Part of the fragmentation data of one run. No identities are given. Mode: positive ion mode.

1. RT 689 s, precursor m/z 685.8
685.4|100
226.9|24
685.6|11
683.4|10
159.0|8
588.5|8
686.0|8
547.4|7
267.0|7
659.3|7
683.6|6
683.6|6
266.0|6
681.4|6

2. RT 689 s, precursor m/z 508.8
508.6|100
469.3|14
507.3|12
271.3|8
270.3|7
227.0|6
371.2|5
222.0|5
371.2|5
257.3|4
295.3|4
284.3|4
408.8|4
439.2|4

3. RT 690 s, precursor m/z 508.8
508.6|100
507.3|10
506.5|5
371.2|5
371.2|4
137.1|4
438.2|4
469.3|4
139.2|4
182.9|4
506.7|3
421.3|3
256.3|3
441.3|3

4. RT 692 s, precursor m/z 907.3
226.9|100
159.0|42
634.9|35
566.9|26
362.9|25
430.9|21
838.8|20
770.9|19
702.9|17
904.6|16
249.1|15
771.9|14
257.8|13
587.4|13

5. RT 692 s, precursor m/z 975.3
226.9|100
494.6|42
362.9|35
294.9|23
430.9|23
566.9|22
702.9|21
838.8|21
770.9|16
159.0|14
634.9|13
495.6|13
216.9|11
266.0|9

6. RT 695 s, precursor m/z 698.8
226.9|100
430.9|76
698.5|57
566.9|49
159.0|42
264.3|33
362.9|27
634.9|24
294.9|21
498.9|17
699.0|15
520.5|14
432.0|14
431.9|14

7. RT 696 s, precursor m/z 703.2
430.9|100
227.0|66
362.9|31
159.0|23
498.9|22
566.9|15
294.9|14
431.9|9
670.0|9
682.6|8
702.9|7
228.9|6
701.4|6
521.5|5

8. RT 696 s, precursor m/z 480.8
480.5|100
117.3|5
362.9|5
266.0|5
445.3|5
252.3|4
398.8|4
160.0|4
256.3|4
284.3|4
285.1|4
256.3|4
128.9|4
226.9|4

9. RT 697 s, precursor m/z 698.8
226.9|100
699.0|64
698.5|55
430.9|51
498.9|33
566.9|31
362.9|26
159.0|21
311.3|18
682.6|17
228.0|15
125.1|12
467.1|12
696.7|11

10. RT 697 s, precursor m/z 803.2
226.9|100
430.9|34
498.9|26
566.9|25
634.9|21
294.9|18
362.9|16
159.0|14
735.5|12
494.6|11
300.9|10
313.2|10
799.5|10
588.5|10

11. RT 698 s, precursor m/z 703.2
430.9|100
226.9|62
362.9|61
159.0|28
566.9|26
498.9|26
431.9|23
294.9|15
699.5|15
701.4|14
700.5|11
401.9|8
634.9|7
432.9|6

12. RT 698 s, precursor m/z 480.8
480.5|100
480.5|40
256.3|8
256.3|7
371.2|7
410.0|6
257.3|6
254.3|6
282.1|5
441.3|5
451.3|5
380.7|5
228.3|5
256.3|5

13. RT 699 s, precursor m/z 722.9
685.4|100
227.0|22
686.4|21
719.8|14
362.9|13
447.9|13
722.6|12
687.4|11
722.6|11
174.2|11
716.9|11
347.3|10
337.0|10
228.1|10

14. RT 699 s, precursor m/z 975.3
227.0|100
702.9|65
838.8|61
362.9|54
159.0|51
770.9|49
294.9|39
566.9|34
430.9|33
872.8|15
494.6|14
322.5|14
675.3|14
906.8|14

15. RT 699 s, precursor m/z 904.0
227.0|100
362.9|45
159.0|40
634.9|36
770.9|33
702.9|29
566.9|21
498.9|16
430.9|15
608.3|15
294.9|14
227.0|12
838.9|11
154.5|11

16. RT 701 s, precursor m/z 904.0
227.0|100
634.9|36
770.9|31
430.9|26
362.9|23
625.3|21
159.0|21
498.9|20
379.9|17
566.9|17
702.9|13
838.8|13
158.5|13
626.3|13

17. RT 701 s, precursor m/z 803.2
226.9|100
362.9|37
430.9|36
498.9|27
566.9|25
159.0|22
501.5|16
499.9|14
634.9|14
146.1|13
702.9|12
522.6|12
615.2|12
378.9|11

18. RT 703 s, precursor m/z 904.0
227.0|100
430.9|37
362.9|30
770.9|27
159.0|22
294.9|17
498.9|17
903.7|16
566.9|16
565.2|15
120.1|14
634.9|14
738.9|14
488.9|13

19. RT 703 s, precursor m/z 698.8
698.5|100
699.0|63
227.0|49
430.9|21
566.9|19
498.9|14
698.6|10
567.9|7
362.9|6
696.6|6
634.9|6
294.9|5
159.0|5
698.6|5

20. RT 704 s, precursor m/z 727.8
685.4|100
686.4|45
727.5|16
698.5|14
420.9|12
226.9|12
366.9|10
685.5|10
159.0|9
703.4|9
662.7|8
687.4|8
725.5|8
381.2|8

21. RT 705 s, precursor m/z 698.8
698.5|100
699.0|70
430.9|31
227.0|24
566.9|18
498.9|14
362.9|10
294.9|6
159.0|6
696.5|5
698.6|3
698.6|3
216.9|3
624.9|3

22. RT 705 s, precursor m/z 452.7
452.5|100
371.2|12
450.2|9
193.2|8
151.1|7
175.0|7
184.9|7
243.3|7
218.9|7
450.9|6
228.3|6
385.2|6
321.9|6
181.0|6

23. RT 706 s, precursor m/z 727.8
685.4|100
686.4|31
687.4|18
727.5|17
728.0|11
456.8|10
227.0|10
430.9|10
657.4|8
160.0|8
698.5|8
347.1|8
320.2|8
686.5|7

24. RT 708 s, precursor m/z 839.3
227.0|100
567.0|52
431.0|48
703.0|40
635.0|24
499.0|20
363.0|19
159.0|15
771.0|11
432.0|10
295.0|9
705.0|8
568.0|8
835.7|7

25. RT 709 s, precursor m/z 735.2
227.0|100
431.0|51
159.0|31
363.0|31
295.0|22
494.7|17
699.2|17
499.0|15
107.1|13
698.6|13
86.4|12
64.4|11
144.1|10
733.0|10

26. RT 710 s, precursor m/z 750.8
709.7|100
711.7|42
710.7|29
712.7|26
748.2|25
431.1|19
747.2|17
686.8|15
712.7|14
750.9|14
227.1|12
749.2|12
610.1|11
342.9|11

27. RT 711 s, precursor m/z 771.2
227.0|100
567.0|71
499.0|68
431.0|61
363.0|51
635.0|46
159.0|31
295.0|15
703.0|12
228.0|12
497.0|10
636.0|10
432.0|10
569.0|9

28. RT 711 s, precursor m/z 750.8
709.6|100
710.6|58
711.5|57
748.0|48
712.6|28
159.0|21
380.0|20
747.0|20
749.0|20
227.0|20
693.5|14
710.2|13
365.0|12
483.9|11

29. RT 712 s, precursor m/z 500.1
227.0|100
363.0|27
159.0|25
497.7|17
496.7|10
320.9|9
141.6|7
229.0|6
333.2|6
497.4|5
245.4|5
295.0|5
388.9|5
165.0|5

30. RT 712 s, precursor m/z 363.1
227.0|100
159.0|77
363.2|12
363.2|8
361.2|8
228.0|6
294.9|6
328.1|5
268.9|5
336.8|4
160.0|4
360.4|4
361.1|4
207.0|4

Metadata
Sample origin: Cyanobacteria
Mass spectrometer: maXis
Preparation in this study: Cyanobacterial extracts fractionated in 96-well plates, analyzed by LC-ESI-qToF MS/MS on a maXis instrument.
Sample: method: LC-ESI-qToF MS/MS, maXis
Study: Cyanobacteria
